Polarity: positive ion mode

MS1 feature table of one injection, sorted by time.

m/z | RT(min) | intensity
934.646 | 17.70 | 1.1e5
146.980 | 17.70 | 1.1e5
144.175 | 17.70 | 5.6e4
146.980 | 17.77 | 7.7e4
115.087 | 17.78 | 2.4e5
144.982 | 17.78 | 1.7e5
965.616 | 17.78 | 5.5e4
981.590 | 17.78 | 3.6e4
960.661 | 17.78 | 3.0e4
100.076 | 17.85 | 7.9e4
144.982 | 17.91 | 2.6e5
100.076 | 17.91 | 2.0e5
123.100 | 17.91 | 1.2e5
645.472 | 17.91 | 2.7e4
138.091 | 17.91 | 2.7e4
100.076 | 17.93 | 1.3e5
130.159 | 17.93 | 1.3e5
158.154 | 17.93 | 5.3e4
146.980 | 17.95 | 8.1e4
123.100 | 17.97 | 8.3e4
146.980 | 18.03 | 5.6e4
144.175 | 18.03 | 3.3e4
130.159 | 18.05 | 9.9e4
366.373 | 18.05 | 6.6e4
256.227 | 18.05 | 3.7e4
340.357 | 18.07 | 1.5e5
100.076 | 18.12 | 2.1e5
144.982 | 18.13 | 1.3e5
100.076 | 18.18 | 1.8e5
817.522 | 18.24 | 2.7e5
796.593 | 18.24 | 2.6e5
617.514 | 18.24 | 1.3e5
733.450 | 18.24 | 1.0e5
749.424 | 18.24 | 9.0e4
693.418 | 18.24 | 8.2e4
709.392 | 18.24 | 7.8e4
770.578 | 18.24 | 7.1e4
337.274 | 18.24 | 5.2e4
728.494 | 18.24 | 4.6e4
775.533 | 18.27 | 9.7e4
791.507 | 18.27 | 7.8e4
591.498 | 18.27 | 3.0e4
429.373 | 18.29 | 6.9e4
130.159 | 18.33 | 1.4e5
691.403 | 18.33 | 2.7e4
791.471 | 18.33 | 2.5e4
707.377 | 18.36 | 2.7e4
100.076 | 18.46 | 2.4e5
130.159 | 18.48 | 1.6e5
144.175 | 18.48 | 8.1e4
158.154 | 18.48 | 7.1e4
198.185 | 18.48 | 5.6e4
138.091 | 18.48 | 3.5e4
115.087 | 18.50 | 2.6e5
146.980 | 18.50 | 6.6e4
101.071 | 18.52 | 1.1e5
100.076 | 18.54 | 2.1e5
130.159 | 18.54 | 1.6e5
146.980 | 18.54 | 1.2e5
144.175 | 18.54 | 6.9e4
144.982 | 18.55 | 1.5e5
941.616 | 18.60 | 1.2e5
957.590 | 18.60 | 7.9e4
915.601 | 18.60 | 5.6e4
936.661 | 18.60 | 5.5e4
931.575 | 18.60 | 3.7e4
158.154 | 18.66 | 5.0e4
115.087 | 18.68 | 2.8e5
146.980 | 18.68 | 9.2e4
130.159 | 18.83 | 7.5e4
123.100 | 18.85 | 6.9e4
144.982 | 18.89 | 2.0e5
115.087 | 18.93 | 2.5e5
100.076 | 18.96 | 1.7e5
130.159 | 18.96 | 1.4e5
144.175 | 18.96 | 6.5e4
158.154 | 18.96 | 5.5e4
146.980 | 18.98 | 1.1e5
112.087 | 18.98 | 2.6e4
144.982 | 19.00 | 2.3e5
100.076 | 19.00 | 1.5e5
130.159 | 19.00 | 1.1e5
146.980 | 19.04 | 1.2e5
416.365 | 19.04 | 9.6e4
453.334 | 19.04 | 6.3e4
469.308 | 19.04 | 6.1e4
433.367 | 19.04 | 4.7e4
146.980 | 19.14 | 1.1e5
793.523 | 19.14 | 8.4e4
777.548 | 19.14 | 7.1e4
130.159 | 19.16 | 9.1e4
115.087 | 19.18 | 2.6e5
144.982 | 19.18 | 1.6e5
123.100 | 19.20 | 1.0e5
144.982 | 19.22 | 2.3e5
100.076 | 19.22 | 1.8e5
772.593 | 19.22 | 2.6e4
803.564 | 19.24 | 1.9e5
798.609 | 19.24 | 1.0e5
709.392 | 19.24 | 3.7e4
693.418 | 19.24 | 3.6e4
735.465 | 19.24 | 3.3e4
751.439 | 19.24 | 3.2e4
695.434 | 19.24 | 2.7e4
711.408 | 19.24 | 2.7e4
819.538 | 19.33 | 2.1e5
130.159 | 19.33 | 1.2e5
383.331 | 19.37 | 4.6e4
211.169 | 19.37 | 4.1e4
209.154 | 19.37 | 4.1e4
315.268 | 19.37 | 2.6e4
100.076 | 19.39 | 1.4e5
265.216 | 19.39 | 3.4e4
130.159 | 19.41 | 1.2e5
144.175 | 19.41 | 4.2e4
100.076 | 19.43 | 1.5e5
144.982 | 19.45 | 2.2e5
123.100 | 19.57 | 8.4e4
144.982 | 19.63 | 1.9e5
100.076 | 19.63 | 1.3e5
146.980 | 19.65 | 1.3e5
144.175 | 19.67 | 6.7e4
130.159 | 19.73 | 8.4e4
123.100 | 19.75 | 1.1e5
158.154 | 19.75 | 5.4e4
138.091 | 19.75 | 2.9e4
130.159 | 19.77 | 1.4e5
144.982 | 19.87 | 2.8e5
100.076 | 19.87 | 1.8e5
146.980 | 19.87 | 1.1e5
124.087 | 19.89 | 2.9e4
443.352 | 19.95 | 3.2e4
430.379 | 19.97 | 2.5e5
144.982 | 19.97 | 2.3e5
429.373 | 19.97 | 2.2e5
445.368 | 19.97 | 2.1e5
130.159 | 19.97 | 1.5e5
461.363 | 19.97 | 1.4e5
100.076 | 19.97 | 1.3e5
417.373 | 19.97 | 8.6e4
144.175 | 19.97 | 6.7e4
158.154 | 19.97 | 5.4e4
407.352 | 19.97 | 5.0e4
447.383 | 19.97 | 4.8e4
486.394 | 19.97 | 2.9e4
100.076 | 20.05 | 7.1e4
146.980 | 20.07 | 8.7e4
130.159 | 20.09 | 7.5e4
146.980 | 20.09 | 7.4e4
115.087 | 20.15 | 2.8e5
144.982 | 20.15 | 2.2e5
100.076 | 20.17 | 2.1e5
130.159 | 20.17 | 1.5e5
146.980 | 20.17 | 1.0e5
158.154 | 20.17 | 4.8e4
100.076 | 20.32 | 4.0e4
115.087 | 20.34 | 2.0e5
130.159 | 20.38 | 1.2e5
100.076 | 20.40 | 9.8e4
158.154 | 20.44 | 4.9e4
100.076 | 20.46 | 1.8e5
146.980 | 20.46 | 1.1e5
144.982 | 20.52 | 1.7e5
146.980 | 20.52 | 7.9e4
740.522 | 20.52 | 3.3e4
100.076 | 20.54 | 2.1e5
144.175 | 20.54 | 5.6e4
100.076 | 20.58 | 9.3e4
795.538 | 20.67 | 4.9e4
779.564 | 20.69 | 4.1e4
144.982 | 20.71 | 2.5e5
100.076 | 20.73 | 1.8e5
130.159 | 20.73 | 1.3e5
146.980 | 20.73 | 1.1e5
138.091 | 20.73 | 2.9e4
112.087 | 20.73 | 2.7e4
821.553 | 20.75 | 7.3e4
805.580 | 20.75 | 5.1e4
711.408 | 20.75 | 3.4e4
144.982 | 20.87 | 2.8e5
100.076 | 20.87 | 2.0e5
130.159 | 20.87 | 1.4e5
146.980 | 20.87 | 1.2e5
610.184 | 20.87 | 4.9e4
803.539 | 20.87 | 2.7e4
780.553 | 21.01 | 2.2e5
587.371 | 21.01 | 8.5e4
144.175 | 21.01 | 6.6e4
198.185 | 21.01 | 6.4e4
158.154 | 21.01 | 5.8e4
571.397 | 21.01 | 4.8e4
547.339 | 21.01 | 4.5e4
566.441 | 21.01 | 3.6e4
138.091 | 21.01 | 3.0e4
712.454 | 21.01 | 2.6e4
130.159 | 21.05 | 1.0e5
100.076 | 21.07 | 1.6e5
144.982 | 21.09 | 2.4e5
146.980 | 21.09 | 1.1e5
144.982 | 21.15 | 1.2e5
144.175 | 21.17 | 5.4e4
158.154 | 21.17 | 4.8e4
100.076 | 21.23 | 1.2e5
158.154 | 21.26 | 3.8e4
663.454 | 21.34 | 1.9e5
694.496 | 21.34 | 3.4e4
130.159 | 21.36 | 1.1e5
144.175 | 21.38 | 5.8e4
112.087 | 21.38 | 2.5e4
100.076 | 21.40 | 1.7e5
123.100 | 21.44 | 8.3e4
144.982 | 21.46 | 2.9e5
130.159 | 21.48 | 1.2e5
138.091 | 21.48 | 3.4e4
100.076 | 21.50 | 2.3e5
158.154 | 21.50 | 7.2e4
139.987 | 21.50 | 6.0e4
102.033 | 21.51 | 8.7e4
167.012 | 21.51 | 5.4e4
365.106 | 21.53 | 2.8e5
181.014 | 21.53 | 2.4e5
818.509 | 21.53 | 1.8e5
143.981 | 21.53 | 1.5e5
122.081 | 21.53 | 1.4e5
802.535 | 21.53 | 1.2e5
111.522 | 21.53 | 1.2e5
183.010 | 21.53 | 9.0e4
566.309 | 21.53 | 6.1e4
226.012 | 21.53 | 4.6e4
592.325 | 21.53 | 4.5e4
762.504 | 21.53 | 3.6e4
696.422 | 21.53 | 3.5e4
700.455 | 21.53 | 2.5e4
355.689 | 21.55 | 2.6e5
123.040 | 21.55 | 2.2e5
102.535 | 21.55 | 2.0e5
674.439 | 21.55 | 1.8e5
735.427 | 21.55 | 1.6e5
712.455 | 21.55 | 1.6e5
502.329 | 21.55 | 1.5e5
709.412 | 21.55 | 1.4e5
112.978 | 21.55 | 1.4e5
255.944 | 21.55 | 1.2e5
151.035 | 21.55 | 1.2e5
524.262 | 21.55 | 1.1e5
388.731 | 21.55 | 1.0e5
550.278 | 21.55 | 9.0e4
500.314 | 21.55 | 8.5e4
646.371 | 21.55 | 8.2e4
211.552 | 21.55 | 7.9e4
323.673 | 21.55 | 6.7e4
606.340 | 21.55 | 6.6e4
343.671 | 21.55 | 6.5e4
317.179 | 21.55 | 6.1e4
151.039 | 21.55 | 5.6e4
113.017 | 21.55 | 5.6e4
381.750 | 21.55 | 5.6e4
427.076 | 21.55 | 5.5e4
363.686 | 21.55 | 5.4e4
594.377 | 21.55 | 5.3e4
343.689 | 21.55 | 5.1e4
396.728 | 21.55 | 5.1e4
115.964 | 21.55 | 4.9e4
618.376 | 21.55 | 4.9e4
375.705 | 21.55 | 4.9e4
686.403 | 21.55 | 4.8e4
746.488 | 21.55 | 4.7e4
360.221 | 21.55 | 4.5e4
180.990 | 21.55 | 4.5e4
343.660 | 21.55 | 4.3e4
510.247 | 21.55 | 4.3e4
604.325 | 21.55 | 4.2e4
104.030 | 21.55 | 3.8e4
112.519 | 21.55 | 3.8e4
648.351 | 21.55 | 3.7e4
590.309 | 21.55 | 3.7e4
552.293 | 21.55 | 3.6e4
660.424 | 21.55 | 3.3e4
662.366 | 21.55 | 3.3e4
779.512 | 21.55 | 3.3e4
654.413 | 21.55 | 3.2e4
736.490 | 21.55 | 3.1e4
102.532 | 21.55 | 3.0e4
536.262 | 21.55 | 3.0e4
353.327 | 21.55 | 3.0e4
109.521 | 21.55 | 2.9e4
363.675 | 21.55 | 2.8e4
582.304 | 21.55 | 2.8e4
608.319 | 21.55 | 2.8e4
620.319 | 21.55 | 2.8e4
185.023 | 21.55 | 2.6e4
496.231 | 21.55 | 2.5e4
397.725 | 21.57 | 1.7e5
608.392 | 21.57 | 1.7e5
271.917 | 21.57 | 1.6e5
648.387 | 21.57 | 1.6e5
754.502 | 21.57 | 1.2e5
688.419 | 21.57 | 1.1e5
384.717 | 21.57 | 1.1e5
564.293 | 21.57 | 8.5e4
688.455 | 21.57 | 8.2e4
599.503 | 21.57 | 8.2e4
648.423 | 21.57 | 7.9e4
130.492 | 21.57 | 7.7e4
690.434 | 21.57 | 7.6e4
634.408 | 21.57 | 7.5e4
110.521 | 21.57 | 7.4e4
754.538 | 21.57 | 7.2e4
688.491 | 21.57 | 7.1e4
658.408 | 21.57 | 6.8e4
573.488 | 21.57 | 6.8e4
580.288 | 21.57 | 6.7e4
540.257 | 21.57 | 6.7e4
417.740 | 21.57 | 6.6e4
235.000 | 21.57 | 6.3e4
624.387 | 21.57 | 5.9e4
566.272 | 21.57 | 5.7e4
728.522 | 21.57 | 5.5e4
409.383 | 21.57 | 5.3e4
184.003 | 21.57 | 4.9e4
630.376 | 21.57 | 4.9e4
395.367 | 21.57 | 4.9e4
312.943 | 21.57 | 4.7e4
383.367 | 21.57 | 4.4e4
174.953 | 21.57 | 4.1e4
288.919 | 21.57 | 4.1e4
778.538 | 21.57 | 3.6e4
606.304 | 21.57 | 3.5e4
196.017 | 21.57 | 3.3e4
778.467 | 21.57 | 3.1e4
597.488 | 21.57 | 2.8e4
354.932 | 21.57 | 2.7e4
380.930 | 21.57 | 2.7e4
439.701 | 21.57 | 2.6e4
172.956 | 21.59 | 2.1e5
141.959 | 21.59 | 1.6e5
165.983 | 21.59 | 1.2e5
152.995 | 21.59 | 9.4e4
111.984 | 21.59 | 9.2e4
138.995 | 21.59 | 9.1e4
153.011 | 21.59 | 7.5e4
167.982 | 21.59 | 6.3e4
223.988 | 21.59 | 6.2e4
287.889 | 21.59 | 3.6e4
213.983 | 21.59 | 2.9e4
840.447 | 21.59 | 2.8e4
259.966 | 21.59 | 2.5e4
172.977 | 21.60 | 1.5e5
109.022 | 21.60 | 4.6e4
214.004 | 21.60 | 4.2e4
198.185 | 21.62 | 2.0e5
199.029 | 21.62 | 1.8e5
195.993 | 21.62 | 2.9e4
130.008 | 21.64 | 1.0e5
275.938 | 21.64 | 3.1e4
328.915 | 21.64 | 2.9e4
247.943 | 21.66 | 1.9e5
102.013 | 21.68 | 1.1e5
118.086 | 21.68 | 1.1e5
158.961 | 21.70 | 9.2e4
231.971 | 21.72 | 7.4e4
139.018 | 21.75 | 2.1e5
128.951 | 21.75 | 1.4e5
158.003 | 21.77 | 2.5e5
102.034 | 21.77 | 2.4e5
171.993 | 21.77 | 8.6e4
144.043 | 21.77 | 3.3e4
222.961 | 21.81 | 5.2e4
102.013 | 21.85 | 1.6e5
130.008 | 21.87 | 1.3e5
118.086 | 21.87 | 9.9e4
171.034 | 21.87 | 4.7e4
246.935 | 21.87 | 2.8e4
158.003 | 21.91 | 1.9e5
102.013 | 21.93 | 1.5e5
158.961 | 21.93 | 1.3e5
171.993 | 21.93 | 9.1e4
127.039 | 21.93 | 5.7e4
102.034 | 21.95 | 1.9e5
139.018 | 21.97 | 1.4e5
130.008 | 21.97 | 1.1e5
102.013 | 21.99 | 1.3e5
110.020 | 22.01 | 1.5e5
167.013 | 22.01 | 1.4e5
113.964 | 22.05 | 2.2e5
102.013 | 22.05 | 1.3e5
130.008 | 22.05 | 1.1e5
158.003 | 22.08 | 1.9e5
102.013 | 22.08 | 1.2e5
113.964 | 22.12 | 2.5e5
171.993 | 22.14 | 9.8e4
125.986 | 22.14 | 6.4e4
102.034 | 22.16 | 1.6e5
128.951 | 22.16 | 1.0e5
127.039 | 22.18 | 1.5e5
199.988 | 22.18 | 9.2e4
130.966 | 22.18 | 4.5e4
167.013 | 22.20 | 1.2e5
110.020 | 22.22 | 8.1e4
141.959 | 22.22 | 4.7e4
